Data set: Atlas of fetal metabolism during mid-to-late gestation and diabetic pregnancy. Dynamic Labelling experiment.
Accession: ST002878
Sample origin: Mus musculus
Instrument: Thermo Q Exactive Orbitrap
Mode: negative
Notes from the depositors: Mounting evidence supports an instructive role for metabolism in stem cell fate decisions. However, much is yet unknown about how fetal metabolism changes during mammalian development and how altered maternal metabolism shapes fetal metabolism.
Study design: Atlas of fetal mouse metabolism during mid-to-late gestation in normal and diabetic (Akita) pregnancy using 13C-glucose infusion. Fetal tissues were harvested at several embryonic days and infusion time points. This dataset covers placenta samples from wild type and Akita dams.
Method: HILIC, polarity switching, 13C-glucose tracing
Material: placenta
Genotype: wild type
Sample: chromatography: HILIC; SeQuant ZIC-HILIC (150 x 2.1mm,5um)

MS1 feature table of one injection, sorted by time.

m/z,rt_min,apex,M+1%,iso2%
163.023,8.34,3.9e4,-,-
194.996,8.34,3.5e4,-,-
281.952,8.34,3.3e4,-,-
297.954,8.34,3.3e4,-,-
316.043,8.34,3.1e4,-,-
663.046,8.34,2.6e4,-,-
357.946,8.39,1.0e5,-,-
379.928,8.39,8.8e4,-,-
395.902,8.39,7.3e4,-,-
622.067,8.39,7.3e4,-,-
545.979,8.39,6.0e4,-,-
373.920,8.39,4.4e4,-,-
174.917,8.39,3.7e4,-,-
493.878,8.39,3.1e4,-,-
152.934,8.39,2.7e4,-,-
310.530,8.39,2.7e4,-,-
352.055,8.39,1.9e4,-,-
250.144,8.39,1.7e4,-,-
199.133,8.39,1.6e4,-,-
348.969,8.39,1.6e4,-,-
134.924,8.45,1.1e5,-,-
133.017,8.45,1.0e5,-,-
96.965,8.45,7.2e4,-,-
133.006,8.45,6.7e4,-,-
350.049,8.45,4.7e4,-,-
477.904,8.45,4.6e4,-,-
303.933,8.45,4.2e4,-,-
499.887,8.45,3.7e4,-,-
515.860,8.45,3.1e4,-,-
455.923,8.45,2.7e4,-,-
635.818,8.45,2.2e4,-,-
401.910,8.45,2.2e4,-,-
613.837,8.45,2.0e4,-,-
214.890,8.45,1.8e4,-,-
229.092,8.45,1.8e4,-,-
253.085,8.45,1.6e4,-,-
292.839,8.45,1.2e4,-,-
292.923,8.51,1.6e5,-,-
118.012,8.51,1.5e5,-,-
136.961,8.51,1.4e5,-,-
434.863,8.51,1.1e5,-,-
232.901,8.51,1.0e5,-,-
196.894,8.51,9.4e4,-,-
158.924,8.51,8.7e4,-,-
352.860,8.51,7.8e4,-,-
252.972,8.51,6.9e4,-,-
412.881,8.51,6.8e4,-,-
236.902,8.51,6.8e4,-,-
330.878,8.51,6.4e4,-,-
746.281,8.51,5.8e4,-,-
276.865,8.51,5.6e4,-,-
450.837,8.51,5.2e4,-,-
230.996,8.51,5.1e4,-,-
296.122,8.51,5.0e4,-,-
285.048,8.51,4.9e4,-,-
178.883,8.51,4.5e4,-,-
72.016,8.51,3.6e4,-,-
451.125,8.51,3.0e4,-,-
575.881,8.51,2.9e4,-,-
334.850,8.51,2.5e4,-,-
597.863,8.51,2.4e4,-,-
156.947,8.51,2.3e4,-,-
619.845,8.51,2.0e4,-,-
147.066,8.51,1.8e4,-,-
125.899,8.51,1.6e4,-,-
308.056,8.56,1.7e5,-,-
174.946,8.56,1.2e5,-,-
220.899,8.56,9.2e4,-,-
456.845,8.56,9.1e4,-,-
236.873,8.56,8.7e4,-,-
238.909,8.56,8.0e4,-,-
254.912,8.56,6.8e4,-,-
318.876,8.56,6.8e4,-,-
220.882,8.56,6.5e4,-,-
356.998,8.56,6.0e4,-,-
554.821,8.56,5.3e4,-,-
472.818,8.56,5.2e4,-,-
610.164,8.56,4.4e4,-,-
336.061,8.56,4.3e4,-,-
532.839,8.56,4.2e4,-,-
592.777,8.56,3.4e4,-,-
576.803,8.56,3.4e4,-,-
378.980,8.56,3.3e4,-,-
340.857,8.56,3.3e4,-,-
387.116,8.56,3.2e4,-,-
261.037,8.56,3.1e4,-,-
185.075,8.56,2.8e4,-,-
238.893,8.56,2.6e4,-,-
255.074,8.56,2.6e4,-,-
356.832,8.56,2.3e4,-,-
494.800,8.56,2.1e4,-,-
297.243,8.56,1.6e4,-,-
190.971,8.56,1.2e4,-,-
260.891,8.62,8.7e4,-,-
326.972,8.62,5.2e4,-,-
582.120,8.62,5.1e4,-,-
467.033,8.62,5.1e4,-,-
96.972,8.62,4.3e4,-,-
269.054,8.62,3.9e4,-,-
478.826,8.62,3.2e4,-,-
358.868,8.62,3.1e4,-,-
316.858,8.62,2.9e4,-,-
286.012,8.62,2.8e4,-,-
398.129,8.62,2.7e4,-,-
167.943,8.62,2.5e4,-,-
565.010,8.62,2.1e4,-,-
396.823,8.62,1.7e4,-,-
137.026,8.68,1.0e5,-,-
72.992,8.68,8.1e4,-,-
154.995,8.68,6.8e4,-,-
133.020,8.68,6.6e4,-,-
152.001,8.68,5.7e4,-,-
289.017,8.68,4.9e4,-,-
90.026,8.68,4.7e4,-,-
114.998,8.68,4.0e4,-,-
195.991,8.68,3.4e4,-,-
274.954,8.68,3.0e4,-,-
402.832,8.68,1.7e4,-,-
504.082,8.73,1.4e5,-,-
306.082,8.73,1.1e5,-,-
143.045,8.73,5.5e4,-,-
435.118,8.73,4.7e4,-,-
651.115,8.73,4.3e4,-,-
123.901,8.73,3.8e4,-,-
177.033,8.73,3.5e4,-,-
145.051,8.73,2.2e4,-,-
602.059,8.73,2.1e4,-,-
380.850,8.73,1.9e4,-,-
426.132,8.73,1.9e4,-,-
601.137,8.79,1.4e5,24,-
292.042,8.79,1.2e5,-,-
125.023,8.79,1.1e5,-,-
228.048,8.79,9.5e4,-,-
320.996,8.79,8.8e4,-,-
141.018,8.79,8.3e4,-,-
99.007,8.79,8.3e4,-,-
236.987,8.79,7.1e4,-,-
293.046,8.79,7.0e4,-,-
241.029,8.79,6.6e4,-,-
219.048,8.79,5.9e4,-,-
177.039,8.79,4.9e4,-,-
440.954,8.79,4.1e4,-,-
526.064,8.79,3.6e4,-,-
294.049,8.79,2.8e4,-,-
134.893,8.79,1.9e4,-,-
721.095,8.79,1.7e4,-,-
217.029,8.84,1.2e5,-,-
157.010,8.84,1.2e5,-,-
283.029,8.84,1.2e5,-,-
348.954,8.84,6.2e4,-,-
159.028,8.84,6.1e4,-,-
208.017,8.84,5.6e4,-,-
143.033,8.84,5.4e4,-,-
444.090,8.84,4.8e4,-,-
361.006,8.84,4.6e4,-,-
97.028,8.84,3.7e4,-,-
605.192,8.84,3.6e4,-,-
88.987,8.84,3.4e4,-,-
221.011,8.84,3.4e4,-,-
302.985,8.84,2.9e4,-,-
421.074,8.84,2.5e4,-,-
154.981,8.84,2.4e4,-,-
206.988,8.84,2.2e4,-,-
263.076,8.84,2.2e4,-,-
83.012,8.84,2.1e4,-,-
119.033,8.84,2.1e4,-,-
276.970,8.84,2.1e4,-,-
149.008,8.84,1.7e4,-,-
644.179,8.84,1.7e4,-,-
623.119,8.84,1.3e4,-,-
383.118,8.90,1.6e5,16,-
289.115,8.90,1.4e5,-,-
405.100,8.90,1.2e5,16,-
425.129,8.90,1.1e5,-,-
319.043,8.90,9.1e4,-,-
221.065,8.90,8.1e4,-,-
443.139,8.90,5.0e4,-,-
281.087,8.90,3.9e4,-,-
360.970,8.90,1.6e4,-,-
168.989,8.96,9.3e4,-,-
535.035,8.96,9.0e4,-,-
685.004,8.96,6.1e4,-,-
706.986,8.96,5.1e4,-,-
262.993,8.96,5.0e4,-,-
300.884,8.96,3.9e4,-,-
630.990,8.96,3.4e4,-,-
284.528,8.96,2.7e4,-,-
171.999,8.96,2.6e4,-,-
201.076,8.96,1.7e4,-,-
224.082,8.96,1.3e4,-,-
253.086,8.96,1.2e4,-,-
285.030,9.02,1.5e5,-,-
175.035,9.02,1.2e5,15,-
522.040,9.02,1.2e5,21,-
283.525,9.02,1.1e5,35,-
283.023,9.02,9.8e4,-,-
453.019,9.02,9.7e4,23,-
304.060,9.02,8.3e4,-,-
609.009,9.02,7.2e4,32,-
593.048,9.02,7.1e4,-,-
402.079,9.02,7.0e4,-,-
590.038,9.02,5.2e4,-,-
272.088,9.02,4.9e4,-,-
240.889,9.02,4.9e4,-,-
198.935,9.02,3.9e4,-,-
247.031,9.02,3.7e4,-,-
386.015,9.02,3.1e4,-,-
244.021,9.02,2.9e4,-,-
603.001,9.02,2.9e4,-,-
525.049,9.02,2.7e4,-,-
728.968,9.02,2.6e4,-,-
216.980,9.02,2.6e4,-,-
528.060,9.02,2.6e4,-,-
615.029,9.02,2.3e4,-,-
459.039,9.02,2.1e4,-,-
267.957,9.02,1.8e4,-,-
285.531,9.02,1.8e4,-,-
199.133,9.02,1.4e4,-,-
196.928,9.02,1.3e4,-,-
203.103,9.07,1.2e5,-,-
469.043,9.07,6.8e4,-,-
158.943,9.07,6.2e4,-,-
480.999,9.07,5.6e4,-,-
772.216,9.07,2.6e4,-,-
364.081,9.07,2.5e4,-,-
116.933,9.07,1.3e4,-,-
94.982,9.07,1.2e4,-,-
168.057,9.07,1.2e4,-,-
536.067,9.13,1.4e5,16,-
224.915,9.13,1.2e5,-,-
267.530,9.13,2.6e4,-,-
387.107,9.13,1.6e4,-,-
320.874,9.13,1.5e4,-,-
406.848,9.13,1.1e4,-,-
281.004,9.19,8.4e4,-,-
180.520,9.19,6.6e4,-,-
406.013,9.19,6.2e4,-,-
282.084,9.19,5.2e4,-,-
482.008,9.19,3.6e4,-,-
150.041,9.19,3.3e4,-,-
280.881,9.19,3.0e4,-,-
427.995,9.19,3.0e4,-,-
263.041,9.19,2.4e4,-,-
307.994,9.19,2.2e4,-,-
238.928,9.19,2.2e4,-,-
400.005,9.19,2.0e4,-,-
220.886,9.19,1.7e4,-,-
386.845,9.19,1.6e4,-,-
340.876,9.19,1.6e4,-,-
140.985,9.19,1.5e4,-,-
330.879,9.19,1.3e4,-,-
146.986,9.19,1.2e4,-,-
346.853,9.19,1.0e4,-,-
199.000,9.24,6.0e4,-,-
175.024,9.24,5.3e4,-,-
383.999,9.24,4.0e4,-,-
378.980,9.24,3.6e4,-,-
212.954,9.24,2.8e4,-,-
160.961,9.24,2.7e4,-,-
138.979,9.24,2.7e4,-,-
166.060,9.24,2.0e4,-,-
356.998,9.24,2.0e4,-,-
332.109,9.24,1.4e4,-,-
209.029,9.30,1.2e5,-,-
192.910,9.30,1.6e4,-,-
307.150,9.30,1.3e4,-,-
156.951,9.30,1.2e4,-,-
196.902,9.30,1.2e4,-,-
229.071,9.30,1.1e4,-,-
346.055,9.36,1.4e5,-,-
571.933,9.36,1.0e5,-,-
625.946,9.36,9.0e4,-,-
647.927,9.36,8.0e4,-,-
543.942,9.36,7.1e4,-,-
669.909,9.36,6.6e4,-,-
158.924,9.36,5.2e4,-,-
349.053,9.36,4.8e4,-,-
359.988,9.36,4.5e4,-,-
565.924,9.36,4.3e4,-,-
118.997,9.36,4.1e4,-,-
168.980,9.36,3.3e4,-,-
691.891,9.36,3.2e4,-,-
73.913,9.36,2.9e4,-,-
297.070,9.36,2.7e4,-,-
234.913,9.36,2.4e4,-,-
298.023,9.36,2.3e4,-,-
149.008,9.36,2.3e4,-,-
252.923,9.36,1.5e4,-,-
226.038,9.36,1.5e4,-,-
166.956,9.36,1.3e4,-,-
72.992,9.36,1.0e4,-,-
386.181,9.36,9.9e3,-,-
424.976,9.41,1.7e5,-,-
317.098,9.41,1.0e5,-,-
308.978,9.41,7.2e4,-,-
446.958,9.41,6.1e4,-,-
593.914,9.41,5.2e4,-,-
211.000,9.41,5.2e4,-,-
318.093,9.41,3.3e4,-,-
468.939,9.41,3.2e4,-,-
200.985,9.41,3.0e4,-,-
763.189,9.41,3.0e4,-,-
587.181,9.41,2.6e4,-,-
135.049,9.41,1.4e4,-,-
127.039,9.41,1.4e4,-,-
116.078,9.41,7.9e3,-,-
190.035,9.47,1.2e5,-,-
244.905,9.47,6.6e4,-,-
73.914,9.47,4.1e4,-,-
261.072,9.47,3.5e4,-,-
545.171,9.47,3.5e4,-,-
288.083,9.47,3.4e4,-,-
271.999,9.47,3.2e4,-,-
567.152,9.47,3.0e4,-,-
243.061,9.47,2.8e4,-,-
504.164,9.47,1.7e4,-,-
347.987,9.47,1.6e4,-,-
226.980,9.47,1.5e4,-,-
94.976,9.47,1.3e4,-,-
221.066,9.47,1.3e4,-,-
96.987,9.47,1.1e4,-,-
215.091,9.47,1.0e4,-,-
687.195,9.53,7.2e4,26,-
206.949,9.53,5.7e4,-,-
991.688,9.53,4.8e4,-,-
991.488,9.53,4.4e4,-,-
304.900,9.53,4.1e4,-,-
991.287,9.53,3.8e4,-,-
991.889,9.53,3.3e4,-,-
826.072,9.53,2.9e4,102,-
268.924,9.53,2.4e4,-,-
825.905,9.53,2.3e4,138,-
589.134,9.53,2.2e4,-,-
178.933,9.53,2.2e4,-,-
220.917,9.53,1.8e4,-,-
417.974,9.53,1.4e4,-,-
97.028,9.53,1.3e4,-,-
709.176,9.53,1.3e4,-,-
807.153,9.53,1.2e4,-,-
290.028,9.53,1.1e4,-,-
125.096,9.53,9.2e3,-,-
162.959,9.58,1.5e5,-,-
188.938,9.58,1.3e5,-,-
309.506,9.58,1.2e5,-,-
274.140,9.58,1.1e5,-,-
204.912,9.58,9.1e4,-,-
294.903,9.58,6.8e4,-,-
334.895,9.58,6.6e4,-,-
264.908,9.58,5.3e4,-,-
310.877,9.58,5.1e4,-,-
338.065,9.58,4.2e4,-,-
620.018,9.58,4.0e4,-,-
400.867,9.58,3.8e4,-,-
312.010,9.58,3.3e4,-,-
350.869,9.58,3.1e4,-,-
370.871,9.58,2.9e4,-,-
171.959,9.58,2.5e4,-,-
377.982,9.58,2.4e4,-,-
312.913,9.58,2.3e4,-,-
767.243,9.58,2.0e4,-,-
416.841,9.58,2.0e4,-,-
174.953,9.58,1.9e4,-,-
992.089,9.58,1.8e4,-,-
155.946,9.58,1.7e4,-,-
237.931,9.58,1.6e4,-,-
343.895,9.58,1.1e4,-,-
277.924,9.64,2.8e4,-,-
173.956,9.64,2.6e4,-,-
216.933,9.64,2.5e4,-,-
150.961,9.64,1.8e4,-,-
229.045,9.64,1.6e4,-,-
144.974,9.64,1.5e4,-,-
134.972,9.64,1.3e4,-,-
131.070,9.64,1.1e4,-,-
393.955,9.64,9.0e3,-,-
206.966,9.70,9.5e4,-,-
423.992,9.70,5.4e4,-,-
228.948,9.70,4.1e4,-,-
322.043,9.70,4.0e4,-,-
236.022,9.75,1.6e5,-,-
288.949,9.75,1.1e5,-,-
210.971,9.75,1.0e5,-,-
326.042,9.75,3.9e4,-,-
270.938,9.75,3.6e4,-,-
205.034,9.75,2.9e4,-,-
138.986,9.75,2.7e4,-,-
326.916,9.75,2.3e4,-,-
287.953,9.75,2.2e4,-,-
351.056,9.81,1.5e5,-,-
204.998,9.81,1.2e5,-,-
288.958,9.81,1.1e5,-,-
105.018,9.81,9.5e4,-,-
96.962,9.81,6.7e4,-,-
665.066,9.81,6.4e4,-,-
116.981,9.81,5.8e4,-,-
229.951,9.81,5.6e4,-,-
285.962,9.81,5.2e4,-,-
332.030,9.81,5.2e4,-,-
366.936,9.81,5.0e4,-,-
202.071,9.81,3.9e4,-,-
